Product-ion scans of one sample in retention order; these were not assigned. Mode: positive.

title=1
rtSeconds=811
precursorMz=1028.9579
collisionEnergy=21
150.1969[4]
311.3152[4]
352.8759[4]
625.0108[5]
642.7601[4]
1006.7625[4]
1028.9576[100]
END

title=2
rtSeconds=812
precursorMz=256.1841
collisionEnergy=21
88.0756[1]
125.1073[1]
194.0092[5]
256.1840[100]
END

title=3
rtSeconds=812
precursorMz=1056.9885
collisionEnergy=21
111.1122[9]
229.9046[8]
513.8566[8]
725.1461[8]
849.9924[7]
1056.9865[100]
END

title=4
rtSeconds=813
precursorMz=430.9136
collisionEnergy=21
60.0808[5]
64.9775[12]
98.9840[3]
158.9640[100]
178.9874[3]
350.2495[3]
361.0267[5]
430.9168[15]
END

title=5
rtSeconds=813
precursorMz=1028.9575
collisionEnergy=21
185.0287[87]
269.2061[88]
318.1985[89]
398.9250[88]
573.4565[91]
1010.1710[100]
END

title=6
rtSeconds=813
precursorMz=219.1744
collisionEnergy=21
131.0666[2]
219.1743[100]
END

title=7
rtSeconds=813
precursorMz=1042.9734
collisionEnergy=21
187.2410[6]
202.0665[13]
431.6585[7]
804.3386[7]
1042.9781[100]
END

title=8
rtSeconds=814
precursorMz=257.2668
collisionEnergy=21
51.0099[1]
195.0128[3]
196.0048[1]
202.0896[1]
214.1077[1]
239.1163[1]
257.2668[100]
END

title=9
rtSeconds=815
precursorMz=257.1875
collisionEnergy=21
103.9542[1]
103.9595[1]
140.8656[1]
149.0995[1]
195.0123[4]
196.0048[1]
203.9972[1]
257.1876[100]
END

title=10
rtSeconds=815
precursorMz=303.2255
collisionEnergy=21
52.9458[8]
88.1121[19]
102.1276[100]
278.8777[8]
END

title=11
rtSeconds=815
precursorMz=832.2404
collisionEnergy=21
103.0946[6]
140.1496[7]
167.0959[6]
170.2107[7]
181.1480[7]
219.2320[6]
225.0438[7]
239.0947[13]
259.2650[6]
281.0525[13]
299.0620[19]
341.0177[8]
355.0708[62]
359.0285[10]
415.0340[12]
430.4099[7]
619.1772[7]
832.2397[100]
END

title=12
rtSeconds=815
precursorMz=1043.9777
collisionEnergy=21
116.1436[16]
181.8507[15]
337.0469[16]
538.1349[18]
715.1213[15]
856.8437[17]
1043.9779[100]
END

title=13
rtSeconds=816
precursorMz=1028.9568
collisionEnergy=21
153.9650[74]
196.0209[100]
227.8837[85]
256.7619[78]
312.7868[93]
312.8106[79]
377.6790[76]
493.5446[74]
707.0246[78]
971.2631[97]
1018.9962[77]
END

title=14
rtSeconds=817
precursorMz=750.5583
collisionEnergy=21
88.1120[100]
750.5582[54]
END

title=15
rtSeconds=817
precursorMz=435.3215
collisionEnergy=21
66.0964[18]
73.0709[18]
146.8102[23]
180.1938[20]
260.8247[17]
281.1903[22]
319.6613[21]
367.9869[20]
391.8824[20]
435.3250[100]
END

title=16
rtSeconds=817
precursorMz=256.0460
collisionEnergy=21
88.0757[6]
125.1071[10]
194.0093[54]
256.0459[100]
END

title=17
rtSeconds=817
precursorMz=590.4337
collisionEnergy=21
86.9460[15]
102.1277[100]
195.9156[19]
401.6936[16]
403.9730[16]
590.4315[35]
END

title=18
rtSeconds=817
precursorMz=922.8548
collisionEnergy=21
161.1324[6]
163.1476[4]
175.1485[5]
201.1631[7]
236.2282[4]
256.1110[4]
260.2868[3]
282.8498[4]
283.2472[4]
367.3360[10]
623.5759[100]
649.5918[41]
784.2618[4]
922.8616[34]
END

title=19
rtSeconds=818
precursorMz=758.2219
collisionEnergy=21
102.1276[4]
149.0449[11]
184.0735[5]
221.0846[6]
225.0431[5]
239.0950[6]
281.0509[17]
299.0614[28]
341.0172[3]
355.0689[8]
359.0288[14]
369.3546[3]
389.3389[33]
390.3418[6]
415.0366[15]
429.0890[14]
503.1075[14]
758.2212[100]
END

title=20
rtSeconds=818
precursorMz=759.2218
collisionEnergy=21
167.0557[6]
184.0736[6]
221.0846[6]
225.0428[5]
281.0507[7]
282.0521[5]
299.0621[19]
300.0626[6]
355.0715[8]
359.0287[12]
389.3392[13]
390.3421[15]
415.0354[7]
416.0382[6]
429.0890[7]
430.0882[10]
504.1067[6]
759.2220[100]
END

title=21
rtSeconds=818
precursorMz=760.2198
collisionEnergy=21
149.0448[9]
184.0734[31]
225.0431[5]
281.0507[6]
283.0480[4]
299.0619[15]
300.0616[5]
301.0601[6]
352.8978[4]
357.0663[4]
361.0258[8]
370.3956[4]
390.3424[5]
416.0384[4]
417.0334[7]
505.1041[6]
582.8951[4]
760.2203[100]
END

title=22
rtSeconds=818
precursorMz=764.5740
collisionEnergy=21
102.1276[100]
764.5739[38]
END

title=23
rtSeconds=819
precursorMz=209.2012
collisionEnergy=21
149.0234[4]
167.0338[1]
209.2011[100]
END

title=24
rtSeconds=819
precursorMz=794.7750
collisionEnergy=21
92.0961[28]
104.1310[26]
117.0199[24]
132.1384[31]
227.9921[28]
525.7318[28]
586.5596[27]
794.7738[100]
END

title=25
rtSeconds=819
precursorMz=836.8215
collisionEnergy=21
102.1277[100]
836.8197[5]
END

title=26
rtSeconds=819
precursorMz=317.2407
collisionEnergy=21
92.9029[8]
92.9071[9]
95.8992[7]
102.1277[100]
112.9929[8]
176.9291[9]
181.8209[8]
225.8583[7]
END

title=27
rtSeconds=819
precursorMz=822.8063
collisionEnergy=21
88.1120[100]
329.1699[3]
381.6859[3]
397.4502[3]
431.4406[3]
512.1915[3]
674.7403[4]
738.4396[3]
802.9450[3]
822.8040[6]
END

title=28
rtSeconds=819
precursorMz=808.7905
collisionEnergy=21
102.1275[60]
481.3370[66]
624.1202[51]
667.4193[55]
808.7930[100]
END

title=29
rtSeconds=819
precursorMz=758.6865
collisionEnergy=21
149.0447[1]
184.0733[1]
221.0842[1]
225.0431[1]
239.0953[1]
281.0510[2]
299.0615[5]
300.0626[1]
341.0174[1]
355.0707[2]
359.0278[3]
389.3387[5]
390.3429[4]
415.0361[2]
429.0872[2]
430.0900[1]
503.1070[2]
758.6859[100]
END

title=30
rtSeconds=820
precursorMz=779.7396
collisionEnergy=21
91.1134[36]
102.1278[51]
116.1071[95]
116.1437[100]
118.1227[53]
163.8692[44]
194.0532[42]
244.9945[37]
392.4156[44]
496.4449[39]
751.0784[46]
775.7620[36]
END

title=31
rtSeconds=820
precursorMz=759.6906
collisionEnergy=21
149.0448[4]
184.0735[4]
221.0843[3]
281.0512[4]
299.0616[10]
300.0627[4]
301.0590[3]
341.0167[3]
355.0700[3]
356.0707[4]
359.0282[3]
390.3418[6]
415.0348[3]
429.0873[3]
430.0927[3]
504.1086[4]
505.1055[3]
759.6899[100]
END

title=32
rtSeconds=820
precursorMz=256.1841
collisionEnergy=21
125.1073[1]
194.0092[5]
256.1840[100]
END

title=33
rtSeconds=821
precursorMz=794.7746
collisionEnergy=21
91.2623[100]
112.6242[78]
128.6890[73]
152.7574[79]
183.4171[75]
231.6480[98]
434.3259[79]
672.4155[80]
775.1129[79]
END

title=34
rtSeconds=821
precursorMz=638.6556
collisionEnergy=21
102.1276[100]
103.1312[17]
234.7812[6]
494.9315[8]
502.0004[8]
538.5388[8]
END

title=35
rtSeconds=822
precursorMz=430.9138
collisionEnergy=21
55.9703[3]
60.0809[6]
64.9774[14]
71.8903[3]
98.9842[3]
158.9640[100]
201.9939[3]
208.9533[5]
430.9144[16]
END

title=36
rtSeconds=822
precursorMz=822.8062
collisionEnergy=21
88.1120[100]
115.8679[20]
172.1449[18]
186.8484[21]
305.1896[21]
512.2195[17]
551.5000[38]
END

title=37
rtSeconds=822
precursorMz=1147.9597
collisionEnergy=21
120.9295[2]
301.1418[4]
413.2661[100]
414.2689[2]
535.8931[2]
557.8112[3]
END

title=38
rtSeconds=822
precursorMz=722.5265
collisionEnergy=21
82.0164[2]
149.9253[2]
184.2388[2]
191.2005[2]
245.1966[2]
249.8501[2]
268.8445[2]
350.4065[2]
495.2654[8]
551.3265[17]
553.7529[2]
579.3234[3]
607.3904[30]
608.6851[2]
663.4534[33]
722.5266[100]
END

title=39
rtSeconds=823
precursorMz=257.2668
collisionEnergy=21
56.0682[1]
92.0082[1]
121.0767[1]
125.1074[1]
126.1105[1]
195.0127[3]
196.0052[1]
257.2668[100]
END

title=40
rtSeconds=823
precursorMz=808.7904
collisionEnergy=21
112.0582[93]
231.1241[95]
235.2850[94]
445.3172[98]
692.0567[94]
730.9595[100]
END

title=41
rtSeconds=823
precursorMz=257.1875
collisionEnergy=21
194.0090[1]
195.0129[4]
196.0056[2]
213.0654[1]
238.8138[1]
248.7573[1]
249.8962[1]
257.1876[100]
END

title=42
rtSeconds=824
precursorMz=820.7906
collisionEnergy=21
105.0701[27]
106.0329[27]
121.9586[28]
186.1940[27]
200.9282[28]
254.9771[27]
368.7397[33]
387.4286[28]
413.2665[39]
595.1249[28]
630.5189[28]
648.8197[30]
820.7908[100]
END

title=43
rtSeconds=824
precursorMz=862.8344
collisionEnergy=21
102.1277[100]
135.1119[4]
200.2013[24]
219.1973[4]
540.3807[4]
625.0580[4]
628.2765[4]
682.1708[4]
698.4282[5]
848.2530[4]
END

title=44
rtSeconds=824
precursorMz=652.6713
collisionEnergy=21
88.1121[100]
121.9763[6]
134.9368[5]
237.0241[6]
371.9512[5]
445.1264[5]
604.8893[6]
652.6707[42]
END

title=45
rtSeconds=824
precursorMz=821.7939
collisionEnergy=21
102.1275[35]
114.8583[33]
206.1236[30]
301.3507[31]
309.6887[33]
614.8939[39]
656.0969[33]
728.6155[30]
821.7924[100]
END

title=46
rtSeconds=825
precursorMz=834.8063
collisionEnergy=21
109.1350[26]
109.8470[29]
115.0362[31]
172.1699[96]
215.8569[37]
299.0619[50]
301.0594[34]
325.2169[32]
355.0703[78]
356.0710[45]
357.0691[100]
417.0362[30]
444.1579[29]
747.4950[42]
769.5862[28]
791.9127[37]
834.8175[41]
END

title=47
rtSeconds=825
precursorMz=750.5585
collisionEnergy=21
88.1120[100]
750.5582[60]
END

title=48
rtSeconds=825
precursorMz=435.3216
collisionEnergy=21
54.0369[17]
61.9193[19]
98.9843[20]
116.8793[18]
149.1960[17]
156.1241[17]
172.1713[19]
252.2470[19]
303.7216[19]
311.9768[18]
371.6635[18]
416.3979[19]
435.3243[100]
END

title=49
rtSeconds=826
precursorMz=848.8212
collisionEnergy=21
101.9067[19]
102.1277[34]
186.1861[20]
188.0977[19]
190.1605[19]
199.0175[19]
203.0851[100]
225.2730[16]
313.7637[18]
376.7488[20]
808.4521[19]
END

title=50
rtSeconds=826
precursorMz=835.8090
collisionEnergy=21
88.9672[67]
196.9224[61]
209.0347[89]
355.0688[75]
356.0683[100]
357.0692[86]
748.4971[71]
END

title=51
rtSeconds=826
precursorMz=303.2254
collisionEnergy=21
88.1120[13]
100.1148[8]
102.1277[100]
243.9655[8]
END

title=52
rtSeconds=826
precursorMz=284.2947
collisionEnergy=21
284.0556[1]
284.2946[100]
END

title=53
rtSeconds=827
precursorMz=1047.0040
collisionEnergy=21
144.1747[4]
424.8431[4]
483.7126[4]
600.0689[4]
618.4208[5]
722.6988[4]
1047.0031[100]
END

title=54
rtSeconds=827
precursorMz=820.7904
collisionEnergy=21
139.0914[87]
168.8316[83]
238.7706[80]
712.7498[91]
736.0379[100]
END

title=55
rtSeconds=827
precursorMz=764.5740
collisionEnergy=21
102.1276[100]
764.5739[37]
END

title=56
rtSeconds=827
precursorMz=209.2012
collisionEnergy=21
149.0233[4]
167.0340[1]
209.2011[100]
END

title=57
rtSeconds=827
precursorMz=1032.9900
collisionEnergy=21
108.0500[6]
115.8492[6]
404.4042[6]
462.7485[6]
1032.9866[100]
END

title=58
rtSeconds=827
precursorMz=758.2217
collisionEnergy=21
149.0448[50]
184.0732[52]
225.0433[24]
239.0948[33]
281.0509[33]
282.0525[22]
299.0609[100]
300.0616[51]
355.0707[51]
359.0290[37]
360.0294[29]
399.7112[24]
415.0365[25]
416.0369[70]
429.0879[26]
430.0882[40]
504.1084[49]
547.0497[22]
END

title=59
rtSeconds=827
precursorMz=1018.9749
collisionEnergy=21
133.9408[5]
138.0223[5]
138.1326[6]
145.9709[6]
222.2104[5]
407.1182[5]
677.0325[5]
916.8994[5]
923.9565[5]
1018.9730[100]
END

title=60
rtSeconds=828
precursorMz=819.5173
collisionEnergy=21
156.1749[100]
187.0502[69]
281.7580[71]
411.4336[64]
540.0898[55]
583.5612[59]
END

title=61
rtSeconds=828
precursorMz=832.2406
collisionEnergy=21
97.0456[5]
121.0007[5]
141.0065[6]
145.9927[5]
191.8900[5]
221.0843[9]
239.0941[9]
281.0527[6]
299.0625[19]
333.7197[6]
355.0696[47]
359.0278[9]
369.9052[5]
415.0376[12]
520.5828[5]
617.9509[5]
705.0684[5]
832.2380[100]
END

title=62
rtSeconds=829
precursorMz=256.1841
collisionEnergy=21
88.0756[1]
125.1071[1]
194.0091[4]
256.1839[100]
END

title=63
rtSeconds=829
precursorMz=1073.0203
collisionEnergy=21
117.0289[85]
153.1482[92]
174.9191[97]
232.9575[85]
266.9125[90]
299.0283[90]
381.6938[81]
682.1979[100]
952.7878[92]
END

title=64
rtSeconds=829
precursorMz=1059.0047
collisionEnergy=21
161.8245[7]
203.0854[27]
300.9752[6]
641.3187[7]
861.3383[6]
1059.0045[100]
END

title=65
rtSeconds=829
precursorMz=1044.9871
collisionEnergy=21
203.0852[20]
217.1290[4]
228.9951[4]
233.2362[4]
264.7936[6]
355.1485[4]
371.3658[4]
389.7921[4]
582.2047[4]
718.0634[5]
854.9503[4]
974.9457[5]
999.5420[5]
1044.9918[100]
END

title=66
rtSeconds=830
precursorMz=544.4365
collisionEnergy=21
152.1369[63]
154.1589[74]
158.9639[100]
227.0832[67]
527.3838[69]
END

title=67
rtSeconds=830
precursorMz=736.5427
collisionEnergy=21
79.8796[3]
86.9198[2]
107.9664[3]
200.2022[3]
281.7367[3]
297.6894[3]
385.4071[3]
392.2689[3]
438.4899[3]
495.2660[4]
514.5564[3]
526.7083[3]
551.3258[13]
607.3895[11]
663.4528[16]
736.5422[100]
END

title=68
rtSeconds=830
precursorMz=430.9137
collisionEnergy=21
55.9283[3]
60.0808[8]
64.9774[10]
98.9842[6]
158.9640[100]
162.1660[3]
202.0896[5]
222.8900[3]
320.9187[3]
406.8051[3]
430.9160[18]
END

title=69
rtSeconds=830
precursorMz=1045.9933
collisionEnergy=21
119.0452[5]
147.8263[5]
165.8428[5]
173.9141[5]
196.1795[5]
278.7316[5]
468.3416[6]
569.3862[5]
621.6646[6]
1020.9734[6]
1045.9919[100]
END

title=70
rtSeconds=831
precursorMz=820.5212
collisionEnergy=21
133.0858[100]
178.9287[62]
182.9482[67]
190.0828[69]
221.0859[60]
237.2012[60]
321.8905[75]
409.9334[68]
END

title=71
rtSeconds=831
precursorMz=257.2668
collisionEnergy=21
64.9381[1]
112.8955[1]
137.0355[1]
155.0175[1]
194.0092[1]
195.0124[3]
196.0052[2]
257.2668[100]
END

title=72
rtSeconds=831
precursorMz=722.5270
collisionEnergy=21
163.0704[2]
274.2822[2]
347.8159[2]
417.1315[3]
495.2654[7]
551.3270[20]
603.9083[2]
607.3906[32]
663.4537[28]
674.0945[2]
722.5273[100]
END

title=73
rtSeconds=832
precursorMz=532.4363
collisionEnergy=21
82.0069[35]
142.1227[100]
157.8053[27]
348.4238[28]
END

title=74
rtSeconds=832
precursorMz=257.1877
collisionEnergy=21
58.0616[1]
69.0653[1]
127.8848[1]
195.0125[4]
246.0177[1]
257.1874[100]
END

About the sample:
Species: Homo sapiens; human cytomegalovirus
Mass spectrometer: Thermo Orbitrap Exploris 240
Treatment: HCMV infection with vehicle (water)
Method: positive mode, reversed phase C18
Strain: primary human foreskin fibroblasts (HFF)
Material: cultured primary fibroblast cells
Time: 72 hours post infection
Sample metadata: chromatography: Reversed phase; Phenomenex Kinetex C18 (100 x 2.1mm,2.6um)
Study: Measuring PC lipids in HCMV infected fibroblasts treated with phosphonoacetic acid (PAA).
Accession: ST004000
